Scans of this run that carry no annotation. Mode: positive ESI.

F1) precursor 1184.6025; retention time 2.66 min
397.201|5;531.272|100;548.300|7;637.301|15;654.327|5;1184.595|49

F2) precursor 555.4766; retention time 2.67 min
59.063|23;100.112|3;372.103|2;391.234|8;421.181|3;495.325|19;555.476|100

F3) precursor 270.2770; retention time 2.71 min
88.074|1;100.114|2;102.091|2;116.106|1;127.082|8;151.072|1;157.134|2;171.151|4;198.158|2;228.094|2;252.168|3;253.187|3;270.278|100

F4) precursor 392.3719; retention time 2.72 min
71.087|5;84.082|5;89.061|5;100.111|7;121.027|4;149.022|70;150.025|37;151.097|10;167.029|9;168.035|7;271.940|16;280.164|7;309.191|4;350.171|8;357.299|13;375.290|4;375.299|4;392.372|100

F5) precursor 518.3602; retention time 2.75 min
71.090|3;100.113|39;123.080|6;459.235|5;483.365|8;501.390|22;518.365|100

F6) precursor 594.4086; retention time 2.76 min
100.113|2;184.073|42;559.471|11;577.478|5;594.410|100

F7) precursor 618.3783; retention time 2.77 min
88.077|22;88.113|40;119.086|19;133.064|5;263.127|8;307.116|4;397.201|13;411.176|7;531.274|100

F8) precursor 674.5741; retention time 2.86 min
100.112|24;184.071|3;377.086|4;413.192|2;433.152|21;532.262|8;545.300|2;554.275|2;557.461|3;575.295|2;575.406|2;575.462|3;614.302|2;614.396|2;614.425|2;639.432|3;657.481|3;674.568|100

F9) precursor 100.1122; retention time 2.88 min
55.058|100;83.088|77;100.115|67

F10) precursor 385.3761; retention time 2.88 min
59.063|7;100.114|6;268.129|5;324.327|100;367.328|6;385.382|61

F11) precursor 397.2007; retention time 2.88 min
119.088|70;133.065|15;216.945|14;252.125|5;263.129|21;397.198|100

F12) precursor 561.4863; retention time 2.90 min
100.115|2;113.093|7;279.230|2;317.275|2;335.293|2;372.243|2;372.261|2;419.391|3;462.315|2;476.309|2;501.319|3;502.295|3;525.466|4;528.244|3;543.388|3;543.442|3;543.467|5;561.484|100

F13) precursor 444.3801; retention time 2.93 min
59.063|31;100.113|9;311.294|5;399.246|12;408.379|6;408.399|9;427.308|9;427.331|1;444.380|100

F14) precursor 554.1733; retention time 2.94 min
207.031|9;223.064|33;266.999|32;281.050|20;355.071|67;371.101|100;503.106|4;519.141|5;537.154|5;537.424|5;537.437|5;554.171|30

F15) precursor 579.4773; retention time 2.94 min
59.064|22;83.088|7;100.119|7;119.083|10;120.093|16;121.100|5;125.095|10;179.188|7;235.241|5;263.146|8;391.387|6;519.208|7;533.276|6;534.284|68;543.480|38;544.487|8;561.484|100

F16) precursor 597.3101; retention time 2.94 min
59.063|18;141.095|7;164.916|24;269.133|20;317.266|55;455.123|46;455.144|7;537.195|21;537.295|29;561.505|22;562.491|51;579.500|100;580.484|15;580.504|15

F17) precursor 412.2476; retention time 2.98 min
83.088|9;100.113|78;107.073|4;275.257|39;325.287|4;395.259|4;395.291|6;412.248|100

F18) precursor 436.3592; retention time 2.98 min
57.071|4;73.033|10;89.065|5;149.025|33;183.035|17;183.050|4;184.046|14;229.006|17;285.279|8;335.220|32;349.198|6;383.327|19;391.279|25;391.345|28;401.343|5;419.307|7;419.346|15;436.363|100

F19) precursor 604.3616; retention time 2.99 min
74.099|29;449.180|2;531.260|4;531.295|7;587.327|19;604.353|100

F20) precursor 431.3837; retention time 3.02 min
59.061|2;135.076|6;163.151|3;173.130|15;192.114|8;226.188|6;228.194|40;244.188|31;385.338|8;431.384|100

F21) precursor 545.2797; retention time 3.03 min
165.032|10;183.039|9;229.004|40;379.100|15;397.185|7;435.168|100;545.280|46

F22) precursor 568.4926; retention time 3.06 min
100.110|8;269.216|5;279.234|8;401.340|6;417.368|7;458.153|5;479.424|6;487.454|6;497.431|19;505.406|6;505.442|5;508.277|5;515.442|30;533.456|100;550.373|9;550.451|8;551.463|60;568.487|82

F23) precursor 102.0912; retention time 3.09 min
58.069|12;60.048|100;60.084|20;74.097|6;102.093|79

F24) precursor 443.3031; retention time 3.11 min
309.210|32;323.227|100;383.249|19

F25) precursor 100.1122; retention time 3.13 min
55.058|100;83.088|68;100.114|61

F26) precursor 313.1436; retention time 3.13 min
65.043|11;91.055|69;149.023|100;205.090|21;313.146|85

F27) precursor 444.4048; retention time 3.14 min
100.113|25;309.215|11;310.212|34;323.227|29;324.229|100;384.255|19;384.287|4;444.404|15

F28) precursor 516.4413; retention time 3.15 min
83.089|2;100.113|30;327.248|2;338.199|2;367.291|2;396.164|2;456.288|4;516.438|100

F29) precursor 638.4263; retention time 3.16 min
59.063|18;100.112|1;553.246|3;582.256|3;593.361|4;621.317|11;638.427|100

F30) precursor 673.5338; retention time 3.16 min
329.243|100;367.282|16;389.262|5;613.497|6;673.532|67

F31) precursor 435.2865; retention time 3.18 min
84.082|6;109.003|2;127.015|7;127.087|4;165.029|7;352.189|2;352.207|1;354.331|6;373.292|3;382.324|8;400.328|27;418.343|12;435.281|100

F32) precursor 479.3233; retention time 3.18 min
59.064|38;88.118|9;309.201|8;419.233|23;443.262|4;443.284|8;479.318|100

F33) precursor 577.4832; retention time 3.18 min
119.086|7;163.153|2;263.116|4;291.228|2;405.367|9;417.387|3;419.390|21;429.358|3;431.335|5;431.378|3;449.364|4;459.375|3;478.203|3;532.275|12;541.467|5;559.466|45;560.475|2;577.479|100

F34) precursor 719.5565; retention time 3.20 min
100.114|1;184.076|16;329.245|9;413.266|31;657.329|2;657.434|11;659.270|5;659.309|5;675.372|4;675.471|2;675.491|11;675.515|4;719.563|100

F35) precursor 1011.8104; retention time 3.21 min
309.214|5;653.501|4;667.516|100;727.533|19;951.609|9;951.660|6;951.702|5;951.738|5;1011.801|84

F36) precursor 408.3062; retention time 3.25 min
81.020|5;149.023|100;167.034|12;220.165|4;221.174|28;250.177|35;266.173|12;279.160|12;362.301|9;391.283|58;408.307|34

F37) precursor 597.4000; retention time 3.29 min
219.174|100;553.240|4;562.488|13;580.370|8;597.398|74

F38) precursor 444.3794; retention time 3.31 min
59.063|24;88.072|4;89.058|7;100.110|20;315.173|16;324.232|14;384.251|9;384.279|18;399.249|23;427.304|52;444.375|100

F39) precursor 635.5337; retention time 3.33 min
59.062|11;119.082|2;248.110|2;337.200|3;355.215|22;506.187|5;513.320|8;552.318|4;562.269|2;575.375|24;618.400|5;635.530|100

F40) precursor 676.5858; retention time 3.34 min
83.086|2;100.113|18;279.227|2;557.148|1;559.466|3;577.463|3;613.412|2;616.178|15;616.213|1;616.312|1;616.333|1;616.413|4;616.442|2;632.214|1;676.585|100

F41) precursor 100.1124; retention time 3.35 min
53.042|4;55.058|100;83.087|75;100.114|67

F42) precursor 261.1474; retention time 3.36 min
98.976|100;99.977|34;139.999|31;141.005|24;141.041|14;158.997|16;159.036|33;159.998|16;160.034|33;201.058|8

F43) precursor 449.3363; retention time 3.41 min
59.063|95;238.953|6;432.331|4;449.333|100

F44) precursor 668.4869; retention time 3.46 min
88.115|1;100.114|9;119.084|4;185.082|2;219.179|1;273.252|3;425.316|1;569.319|1;569.360|5;569.381|16;608.397|4;636.409|3;651.341|3;651.367|8;668.489|100

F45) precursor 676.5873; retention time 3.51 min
83.087|2;100.113|17;184.076|1;279.233|3;559.459|2;577.371|1;577.478|3;577.507|1;591.391|1;616.176|13;616.439|5;676.585|100

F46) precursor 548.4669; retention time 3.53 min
100.112|5;119.086|21;133.062|6;251.201|11;279.229|15;397.195|9;397.210|6;411.179|4;495.413|6;513.419|4;531.274|100;531.438|29;548.463|50

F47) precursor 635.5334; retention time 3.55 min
59.064|18;100.113|3;184.074|10;219.161|2;337.200|6;355.211|8;523.194|5;556.408|10;575.408|6;579.281|3;618.430|5;635.534|100

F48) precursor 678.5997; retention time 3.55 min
83.086|2;100.113|18;184.071|7;561.492|4;579.407|2;579.527|1;580.540|2;601.454|2;617.396|1;618.218|3;618.380|8;618.431|10;634.187|3;640.438|3;661.480|4;678.603|100

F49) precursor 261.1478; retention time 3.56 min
88.081|6;96.958|9;98.975|100;99.011|16;99.974|9;139.997|30;141.005|80;158.994|53;159.036|32;160.003|24;160.036|38;201.062|18;202.897|18

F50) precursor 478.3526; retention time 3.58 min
88.076|38;88.114|100

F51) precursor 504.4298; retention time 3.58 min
100.116|6;165.089|11;428.364|100;446.375|46;487.285|5;504.427|44

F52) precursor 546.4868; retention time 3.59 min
83.089|7;100.113|100;101.103|6;184.067|9;327.252|11;385.253|34;428.356|14;429.368|23;429.400|7;447.379|7;512.342|5;529.359|6;529.392|4;529.417|10;546.481|83

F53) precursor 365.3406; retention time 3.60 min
59.062|19;74.095|22;84.077|17;100.113|6;109.104|92;169.004|8;180.039|8;194.087|35;217.030|9;222.120|19;266.162|31;282.140|100;282.192|42;305.159|33;305.289|22;306.222|33

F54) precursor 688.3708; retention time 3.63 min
105.069|7;177.106|5;184.067|7;219.087|6;233.102|3;269.117|4;285.164|15;381.177|8;383.207|6;413.219|5;431.229|26;483.176|6;503.302|13;506.157|4;511.249|21;551.290|41;671.340|73;688.366|100

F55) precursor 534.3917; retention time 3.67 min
88.077|41;88.113|49;100.115|9;144.114|3;369.009|5;369.032|5;397.029|12;397.047|18;427.092|17;435.239|3;439.121|13;439.136|5;451.247|5;472.227|5;475.313|3;517.224|11;534.387|100

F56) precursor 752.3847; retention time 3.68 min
100.113|10;639.049|1;648.309|2;692.297|1;692.392|2;752.384|100

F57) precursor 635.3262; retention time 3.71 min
163.111|2;219.165|3;219.180|2;223.052|2;241.197|2;271.206|2;279.114|4;335.181|3;361.086|2;361.113|1;467.136|11;467.151|2;523.200|19;579.262|24;635.325|100

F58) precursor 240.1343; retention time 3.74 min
85.038|37;127.083|56;139.086|14;157.968|5;198.086|15;240.137|100

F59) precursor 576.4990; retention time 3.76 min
279.232|21;523.450|5;541.461|12;559.471|100;576.494|57

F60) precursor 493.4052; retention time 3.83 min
59.061|19;100.113|32;101.118|19;102.130|91;103.091|12;103.134|14;251.047|8;307.097|9;308.109|26;364.177|41;410.204|18;419.236|8;420.221|9;420.238|26;475.397|8;476.292|17;476.310|19;493.399|100

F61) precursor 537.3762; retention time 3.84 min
59.064|5;69.033|9;119.087|6;129.052|6;143.154|8;147.063|8;311.258|10;385.295|100;403.295|86;403.311|21;477.184|34;520.247|28;520.451|9

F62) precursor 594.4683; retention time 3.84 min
100.112|13;184.071|14;245.225|5;279.232|100;457.003|42;460.195|20;487.047|4;487.071|13;541.452|14;541.482|18;559.470|100;577.257|6;577.376|28;577.490|55

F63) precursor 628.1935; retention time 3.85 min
207.031|7;223.063|21;266.998|17;281.051|18;297.082|9;341.017|18;355.070|82;371.101|100;429.089|16;445.119|24;593.153|6;611.162|5;628.191|57

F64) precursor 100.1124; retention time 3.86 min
55.058|100;83.088|75;100.114|58

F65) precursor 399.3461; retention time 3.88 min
57.073|8;83.088|12;88.115|10;100.111|9;101.098|13;111.040|7;129.053|13;199.071|46;255.138|8;256.967|21;299.162|100;312.184|6;312.334|6;338.968|44;339.040|10;381.331|12

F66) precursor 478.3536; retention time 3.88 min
88.076|39;88.113|100;183.043|4;229.003|10;418.157|10;435.162|4;436.173|24

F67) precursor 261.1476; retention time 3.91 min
54.989|6;59.067|6;98.977|100;99.979|41;140.001|49;141.003|8;158.998|30;159.035|12;159.999|10;160.034|23;162.059|5;201.021|6;201.061|15;201.071|6;220.055|17

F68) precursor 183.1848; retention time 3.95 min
85.085|4;99.046|7;101.106|29;105.035|7;141.100|27;183.182|100

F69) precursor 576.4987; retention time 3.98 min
279.231|53;447.351|4;523.449|7;541.461|12;559.469|100;576.494|75

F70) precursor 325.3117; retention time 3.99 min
84.084|22;85.044|25;88.078|28;88.113|100;127.091|54;139.005|25;180.173|72;196.148|22;208.172|58;223.079|24;223.108|64;224.108|24;226.188|24;242.148|37;242.173|25;242.185|25;280.103|72;308.272|75

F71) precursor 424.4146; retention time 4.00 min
84.079|5;88.113|14;100.111|73;133.085|6;133.099|6;150.027|9;177.117|7;208.166|16;226.183|19;239.149|57;308.253|13;325.186|6;325.287|100;407.336|42;407.364|7

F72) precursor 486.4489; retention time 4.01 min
83.088|8;88.113|46;100.111|100;399.253|6;413.267|6

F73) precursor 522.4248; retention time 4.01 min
83.089|9;100.111|27;100.123|9;132.139|62;184.071|5;184.080|10;505.415|17;522.430|100

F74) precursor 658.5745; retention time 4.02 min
100.112|36;317.174|6;318.180|5;439.376|3;473.265|3;597.424|3;598.417|63;617.443|7;620.423|5;658.573|100

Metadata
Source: Homo sapiens
Study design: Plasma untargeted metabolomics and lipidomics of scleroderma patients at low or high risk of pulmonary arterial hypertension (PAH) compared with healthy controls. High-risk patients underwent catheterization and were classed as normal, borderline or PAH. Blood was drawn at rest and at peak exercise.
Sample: method: reversed-phase LC-MS, positive mode, QTOF; clinical group: scleroderma, low risk of PAH; material: plasma; treatment: peak exercise
Study: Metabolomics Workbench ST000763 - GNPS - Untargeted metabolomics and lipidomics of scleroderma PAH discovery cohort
